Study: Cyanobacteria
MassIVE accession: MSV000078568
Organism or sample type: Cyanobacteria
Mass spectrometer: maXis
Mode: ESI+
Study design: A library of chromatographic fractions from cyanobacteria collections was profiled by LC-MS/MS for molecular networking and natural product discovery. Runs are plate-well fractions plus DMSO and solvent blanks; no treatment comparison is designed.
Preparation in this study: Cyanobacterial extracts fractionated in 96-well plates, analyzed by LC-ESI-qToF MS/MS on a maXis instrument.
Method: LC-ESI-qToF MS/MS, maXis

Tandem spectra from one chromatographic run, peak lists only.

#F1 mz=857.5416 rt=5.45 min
high: 301.175 | mid: 857.544; 302.176 | low: 579.362; 580.362

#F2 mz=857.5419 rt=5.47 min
high: 301.174 | mid: 857.544; 302.177 | low: 579.357

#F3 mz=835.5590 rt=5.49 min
high: 301.175; 579.360 | mid: 580.362; 302.178 | low: 581.370; 574.350; 575.339

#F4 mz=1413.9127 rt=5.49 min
high: 857.541; 858.544 | mid: 579.359; 580.370; 301.177; 1413.911 | low: 1131.710; 859.552; 1286.647; 301.204; 1130.728; 209.150; 855.560; 860.550; 871.496; 302.168; 443.064; 589.311

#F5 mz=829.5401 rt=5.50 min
high: 573.341 | mid: 301.175; 574.344; 579.361 | low: 575.352; 578.335; 449.201; 569.294; 231.082; 303.176; 413.844; 766.315; 223.087; 579.123; 349.157; 545.302; 573.619; 197.016

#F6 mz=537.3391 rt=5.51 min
high: 279.193; 537.337 | mid: 280.197 | low: 535.330; 234.111; 248.157; 281.202; 244.131; 520.237; 155.084; 294.217; 507.210; 367.111; 522.382; 249.166; 315.202; 195.099; 280.104

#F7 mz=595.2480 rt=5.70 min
high: 595.255 | low: 125.065; 363.983; 512.003; 187.142; 531.495; 109.097; 224.137; 293.214; 342.110; 146.100; 216.106; 432.263; 508.959; 235.099; 287.058; 293.016; 357.192

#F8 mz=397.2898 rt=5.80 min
high: 397.293 | low: 269.174; 379.279; 380.287; 295.194; 262.800; 283.190; 250.119; 240.081; 296.186; 254.181; 323.224; 395.272; 169.086; 351.053; 357.877; 231.083; 317.212

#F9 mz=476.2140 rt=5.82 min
high: 476.217 | mid: 474.238 | low: 149.134; 298.087; 164.127; 418.844; 169.040; 276.079; 407.224; 473.345; 257.947; 371.037; 270.991; 322.228; 441.240; 226.956; 364.180; 417.220

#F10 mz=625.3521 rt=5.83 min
high: 625.354 | low: 493.264; 202.082; 503.336; 237.102; 259.135; 491.136; 174.029; 289.115; 347.175; 348.861; 623.368; 350.886; 295.180; 286.913; 571.658; 424.787; 230.922

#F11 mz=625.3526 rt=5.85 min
high: 625.354 | low: 295.188; 129.091; 304.269; 614.805; 266.172; 280.133; 295.108; 379.220; 586.763; 349.183; 428.745; 196.087; 281.905; 442.126; 218.930; 623.710; 494.290

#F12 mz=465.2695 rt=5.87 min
high: 465.272 | low: 211.101; 463.254; 193.086; 302.871; 338.039; 462.304; 434.087; 385.227; 266.084; 207.172; 179.000; 235.196; 259.939; 332.228; 416.927; 315.087; 392.448

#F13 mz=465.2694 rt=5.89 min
high: 465.272 | low: 207.173; 463.269; 294.951; 175.076; 135.082; 384.209; 382.203; 463.312; 153.053; 425.164; 443.173; 201.070; 193.086; 283.176; 295.129; 401.168; 463.178

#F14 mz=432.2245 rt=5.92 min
high: 432.229 | mid: 226.951 | low: 429.318; 147.121; 178.120; 242.142; 281.147; 400.027; 300.142; 412.692; 309.037; 376.084; 165.120; 363.155; 360.139; 251.171; 151.029; 155.044

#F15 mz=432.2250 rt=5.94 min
high: 432.228 | low: 305.130; 226.949; 148.079; 161.106; 429.321; 387.183; 149.022; 289.260; 145.067; 364.381; 295.159; 373.383; 303.024; 173.080; 326.227; 225.089; 417.269

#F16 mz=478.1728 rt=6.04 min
high: 478.175; 476.174 | low: 475.322; 476.305; 167.090; 408.747; 476.355; 297.167; 347.164; 441.764; 180.986; 328.947; 240.244; 226.947; 255.954; 441.294; 166.103; 220.172

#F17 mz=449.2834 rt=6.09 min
high: 449.288 | low: 440.730; 157.105; 446.221; 438.698; 336.213; 345.113; 391.263; 225.033; 428.224; 199.120; 404.174; 230.973; 213.075; 301.879; 177.115; 427.236; 340.166

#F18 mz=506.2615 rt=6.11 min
high: 506.265 | low: 279.206; 429.716; 354.148; 166.091; 373.122; 136.115; 207.193; 459.186; 491.172; 419.982; 436.854; 467.179; 264.931; 288.923; 466.147; 256.913; 350.886

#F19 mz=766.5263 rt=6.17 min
high: 766.521 | mid: 651.491; 749.512; 133.091; 615.810; 219.066; 478.087; 700.990; 220.932; 372.001; 475.132; 643.969; 280.055; 701.802; 115.083; 247.207; 175.954; 567.878

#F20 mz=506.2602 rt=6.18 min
high: 506.264 | mid: 504.246 | low: 335.218; 226.953; 503.334; 504.338; 449.797; 371.154; 252.233; 378.690; 445.309; 419.183; 273.225; 358.148; 460.193; 195.060; 208.096; 301.185

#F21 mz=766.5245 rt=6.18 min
high: 302.893; 199.106; 520.197; 353.931; 579.374; 720.979; 375.259; 577.210; 730.474; 149.093; 496.213; 128.063; 301.177; 492.896; 749.541; 685.364; 431.165; 454.774

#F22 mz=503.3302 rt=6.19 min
high: 503.335; 501.292 | mid: 185.039; 244.888; 335.217; 209.113; 164.071; 468.255; 190.166; 281.141; 429.279; 253.115; 276.055; 336.238; 457.316; 466.091; 477.346; 486.289

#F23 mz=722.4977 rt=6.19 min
high: 722.506 | mid: 705.468; 293.177; 161.094; 337.214; 331.145; 199.111; 607.368; 719.435; 247.207; 291.231; 133.086; 479.318; 222.143; 289.247; 363.247 | low: 463.259; 702.418

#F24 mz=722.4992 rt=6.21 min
high: 722.505 | mid: 291.231; 705.477; 163.080; 147.124; 529.689; 247.210; 292.236; 289.250; 325.225; 133.088; 134.089; 158.969; 181.088; 561.548; 249.204; 437.164; 706.469

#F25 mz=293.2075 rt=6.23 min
high: 293.208 | low: 273.213; 160.131; 248.134; 179.109; 259.218; 211.989; 142.122; 139.007; 229.132; 291.203; 193.050; 158.957; 167.072; 208.147; 149.100

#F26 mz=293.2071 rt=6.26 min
high: 293.209 | mid: 160.136 | low: 149.026; 102.092; 134.117; 291.150; 142.120; 161.135; 257.146; 135.029; 273.216

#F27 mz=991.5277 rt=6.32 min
high: 506.265 | mid: 508.262; 507.267 | low: 509.268

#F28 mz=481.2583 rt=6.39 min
high: 452.255 | mid: 453.257; 215.046; 164.111; 481.260 | low: 359.206; 228.076; 246.090; 179.069; 313.827; 210.067; 146.061; 327.109; 210.105; 306.168; 105.069; 228.097; 113.015

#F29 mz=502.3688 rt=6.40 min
high: 192.102; 164.105; 359.205 | mid: 279.193; 486.344; 271.150; 396.259; 164.073; 485.350; 502.363; 313.165; 427.100; 133.068; 484.271; 232.088; 345.050; 441.332; 107.082

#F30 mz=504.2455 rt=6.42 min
high: 504.250 | low: 485.349; 486.353; 279.195; 280.197; 164.109; 192.099; 155.071; 359.203; 444.228; 502.375; 184.103; 193.109; 186.098; 163.124; 467.804; 200.101; 421.259

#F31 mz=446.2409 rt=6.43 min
high: 446.243 | low: 355.224; 157.123; 222.998; 282.139; 62.081; 381.165; 427.046; 214.961; 387.285; 212.906; 211.092; 127.056; 240.899; 388.222

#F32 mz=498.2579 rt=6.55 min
high: 466.235 | mid: 467.237; 468.229; 498.261 | low: 226.950; 147.044; 406.215; 496.261; 469.240; 133.100; 370.230; 165.049; 200.049; 378.219; 260.066; 495.268; 182.031; 262.063

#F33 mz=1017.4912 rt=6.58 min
high: 520.244 | mid: 522.242; 521.248 | low: 523.245

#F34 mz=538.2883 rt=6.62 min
high: 538.290 | mid: 536.217; 436.258; 437.257 | low: 438.255; 168.107; 440.270; 464.255; 304.071; 401.281; 105.073; 189.159; 298.021; 393.178; 194.088; 408.884; 524.585; 436.311

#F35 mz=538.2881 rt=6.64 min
high: 538.289 | low: 436.260; 438.253; 536.220; 437.265; 502.311; 486.274; 299.042; 346.263; 213.144; 107.969; 322.864; 440.851; 372.191; 83.029; 215.110; 250.078; 503.295

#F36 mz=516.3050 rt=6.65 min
high: 484.277; 193.081; 514.316; 431.300; 128.949; 257.124; 189.168; 260.111; 172.120; 229.062 | mid: 135.084; 188.099; 325.235; 173.077; 317.210; 221.138; 224.114; 165.089

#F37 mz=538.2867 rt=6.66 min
high: 538.290 | mid: 436.260 | low: 438.257; 502.319; 437.263; 507.838; 154.985; 536.307; 475.500; 261.112; 350.920; 149.110; 387.215; 534.363; 268.956; 269.962; 533.209; 326.080

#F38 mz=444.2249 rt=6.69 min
high: 444.227 | mid: 441.266 | low: 442.297; 441.764; 276.098; 379.286; 332.018; 357.903; 385.255; 171.099; 171.117; 264.940; 324.131; 267.033; 400.206; 442.173; 221.138; 336.848

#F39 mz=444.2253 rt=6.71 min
high: 444.228 | low: 441.264; 376.222; 439.236; 408.245; 442.264; 409.246; 225.196; 433.146; 160.115; 377.242; 195.127; 353.313; 396.849; 404.161; 424.045; 429.150; 262.064

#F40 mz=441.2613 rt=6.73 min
high: 315.172; 237.128; 238.130; 316.177 | mid: 441.264; 408.235; 149.068; 282.156 | low: 286.805; 201.161; 239.070; 126.044; 168.082; 385.208; 419.039; 438.255; 385.181; 439.223

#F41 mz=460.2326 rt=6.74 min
high: 460.236; 337.156 | mid: 338.160; 405.190; 146.066; 249.188; 340.162; 458.252; 109.102; 180.147; 213.040; 457.358; 147.071; 169.048; 333.089; 217.933 | low: 208.941; 417.253

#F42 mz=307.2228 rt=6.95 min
high: 307.225 | mid: 305.156 | low: 130.859; 237.073; 305.246; 109.104; 152.153; 86.006; 174.910; 194.929; 275.196; 221.156; 172.094; 252.138; 136.115; 159.120

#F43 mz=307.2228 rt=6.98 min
high: 307.226 | low: 305.161; 295.913; 144.074; 166.967; 104.988; 149.022; 100.999; 169.054; 151.092; 220.934; 221.153; 305.253; 150.028; 242.071

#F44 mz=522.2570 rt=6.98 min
high: 522.258 | mid: 520.282 | low: 407.843; 265.177; 149.088; 271.314; 419.264; 192.114; 458.389; 177.115; 347.190; 500.305; 191.086; 308.166; 501.423; 480.840; 501.797; 450.270

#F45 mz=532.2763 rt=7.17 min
high: 532.279 | mid: 472.245 | low: 473.269; 363.197; 474.252; 181.123; 529.836; 281.207; 463.220; 473.579; 296.916; 339.255; 530.395; 242.855; 400.899; 497.837; 524.503; 354.860

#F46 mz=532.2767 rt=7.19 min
high: 532.280 | low: 472.257; 176.107; 145.065; 226.954; 474.258; 473.266; 530.368; 173.979; 135.003; 187.115; 197.117; 529.383; 437.323; 515.355; 529.828; 248.234; 239.123

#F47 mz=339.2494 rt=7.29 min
high: 339.250 | low: 189.121; 170.155; 133.106; 263.132; 318.928; 329.683; 281.017; 334.230; 132.989; 216.926; 227.847; 186.818; 337.229; 300.918; 302.217; 317.171; 265.896

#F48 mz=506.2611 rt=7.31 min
high: 506.262 | low: 164.106; 432.136; 463.188; 128.951; 399.235; 496.310; 193.086; 142.062; 207.175; 157.105; 192.101; 388.849; 162.088; 322.274; 426.257; 478.281; 130.952

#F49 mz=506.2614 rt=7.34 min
high: 506.265 | low: 164.105; 503.339; 504.346; 398.270; 470.290; 105.072; 226.952; 456.044; 330.237; 449.801; 195.105; 289.701; 371.126; 188.917; 212.077; 97.064; 201.048

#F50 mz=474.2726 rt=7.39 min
high: 474.274 | low: 352.284; 177.112; 121.104; 380.718; 125.058; 351.326; 226.168; 301.173; 392.332; 433.005; 133.088; 260.916; 472.432; 343.171; 418.119; 138.091; 388.147

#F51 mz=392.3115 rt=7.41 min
high: 392.313; 221.177 | mid: 374.304; 250.179 | low: 222.183; 220.167; 236.162; 276.193; 375.308; 290.206; 150.087; 264.182; 129.989; 164.104; 389.733; 192.144; 136.073; 122.059

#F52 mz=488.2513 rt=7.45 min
high: 488.253 | low: 486.283; 276.961; 485.289; 207.109; 161.058; 230.078; 292.920; 315.200; 315.062; 192.108; 485.781; 336.208; 383.413; 280.188; 180.016; 419.234; 459.300

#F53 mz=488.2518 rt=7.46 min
high: 488.253 | mid: 279.192 | low: 280.194; 383.923; 288.918; 485.326; 292.178; 486.287; 486.346; 485.789; 218.194; 384.157; 420.868; 294.209; 341.822; 425.274; 180.018; 437.256

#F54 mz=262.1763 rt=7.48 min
high: 262.176 | mid: 131.032; 238.001 | low: 244.119; 219.102; 203.025; 221.038; 247.204; 260.247; 237.906; 133.958

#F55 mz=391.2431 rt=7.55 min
high: 391.243 | low: 279.194; 248.161; 194.149; 249.154; 389.268; 236.164; 389.112; 149.024; 154.091; 107.053; 107.094; 178.122; 227.877; 347.186; 278.115; 389.171; 389.725

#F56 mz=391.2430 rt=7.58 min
high: 391.244 | low: 248.160; 120.988; 321.877; 223.965; 265.962; 389.161; 146.092; 279.205; 249.251; 325.271; 388.225; 248.953; 340.988; 389.242

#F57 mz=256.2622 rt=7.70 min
high: 256.265 | low: 102.090; 139.106; 155.148; 151.119; 189.162; 165.163; 237.218; 133.107; 179.144; 194.949; 163.147; 160.108; 216.944; 242.182; 134.096; 213.921; 181.163

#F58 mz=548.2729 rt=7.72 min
high: 548.277 | low: 460.256; 518.274; 465.256; 466.766; 244.141; 353.284; 512.234; 513.311

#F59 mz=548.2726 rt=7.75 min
high: 548.275 | low: 516.530; 545.360; 149.061; 455.772; 432.248; 221.141; 398.258

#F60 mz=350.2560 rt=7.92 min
high: 350.258 | mid: 313.275; 239.235; 313.201; 331.284 | low: 295.198; 331.220; 239.270; 274.928; 348.288; 307.269; 257.249; 240.238; 332.315; 131.004; 149.017; 112.023; 175.790

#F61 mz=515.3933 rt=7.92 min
high: 350.257 | mid: 350.756; 351.269; 515.395; 231.145; 387.241 | low: 405.249; 313.207; 295.195; 331.209; 513.319; 303.194; 332.254; 112.029; 223.056; 370.763; 467.225; 191.025

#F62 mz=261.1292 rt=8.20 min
high: 261.132 | low: 220.104; 147.088; 241.109; 177.078; 228.073; 232.895; 259.080; 93.013; 164.150; 242.107; 132.987; 259.287; 166.869; 258.184; 259.029; 259.118

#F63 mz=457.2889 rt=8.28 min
high: 457.291 | low: 188.099; 222.104; 129.991; 287.962; 305.169; 348.853; 455.310; 331.079; 390.892; 202.088; 329.679; 426.832; 455.185; 173.080; 139.106; 213.883; 324.894

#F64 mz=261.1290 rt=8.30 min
high: 261.129 | low: 259.116; 151.036; 211.141; 259.285; 189.864; 161.099; 220.937; 257.094; 182.954; 187.058; 225.155; 259.074

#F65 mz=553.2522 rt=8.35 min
high: 553.254 | mid: 551.353 | low: 226.947; 281.909; 339.106; 347.929; 460.176; 437.253; 214.970; 288.923; 352.902; 418.879; 463.847; 508.834; 90.976; 219.101; 227.124; 519.861

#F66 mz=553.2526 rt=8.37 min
high: 553.254 | mid: 551.352 | low: 501.364; 244.922; 534.307; 551.255; 210.087; 419.255; 121.064; 351.214; 483.374; 531.055; 200.958; 420.187; 157.048; 211.049; 433.254; 226.950

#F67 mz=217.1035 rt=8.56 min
high: 217.105 | low: 187.135; 215.092; 184.100; 178.136; 203.184; 205.152; 133.111; 174.087; 187.178; 131.005; 215.130; 111.115; 196.145

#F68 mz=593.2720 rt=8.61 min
high: 593.275 | low: 461.219; 525.285; 533.254; 520.250; 534.258; 562.237; 252.144; 477.261; 263.129; 415.247; 460.226; 564.769; 562.374; 120.988; 288.915; 482.783; 549.899

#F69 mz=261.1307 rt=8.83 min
high: 261.131 | low: 259.151; 258.272; 120.079; 259.305; 156.988; 259.081; 219.100; 259.114; 201.859; 209.888; 174.897; 175.002; 225.116; 118.997; 242.973; 245.873; 163.114

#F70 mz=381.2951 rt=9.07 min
high: 381.297 | low: 109.100; 158.969; 373.283; 229.087; 107.976; 215.052; 371.720; 178.146; 316.212; 264.927; 301.136; 110.102; 281.131; 373.206; 378.407; 226.956; 243.940

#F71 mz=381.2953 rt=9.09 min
high: 381.298 | low: 109.103; 110.103; 127.113; 166.093; 109.060; 226.950; 323.240; 315.102; 133.082; 314.166; 152.945; 215.052; 362.311; 254.139; 242.926; 338.340; 223.052

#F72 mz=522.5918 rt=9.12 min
high: 522.595 | low: 520.592; 490.308; 520.310; 158.962; 385.244; 214.926; 497.780; 270.312; 309.898; 381.299; 497.651; 252.872; 471.443; 516.680; 149.096; 255.060; 259.042

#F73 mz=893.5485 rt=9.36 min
high: 893.557; 539.241 | mid: 540.245 | low: 538.232; 541.244; 615.262; 616.264; 226.947; 788.424; 492.925; 256.977; 541.416; 227.953; 133.091; 571.516; 824.914; 242.920; 312.915

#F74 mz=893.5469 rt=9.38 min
high: 539.242; 893.551 | mid: 540.241 | low: 226.951; 614.246; 541.247; 538.234; 362.947; 492.267; 257.143; 540.638; 348.920; 442.793; 692.793; 463.204; 543.232; 360.876; 465.816
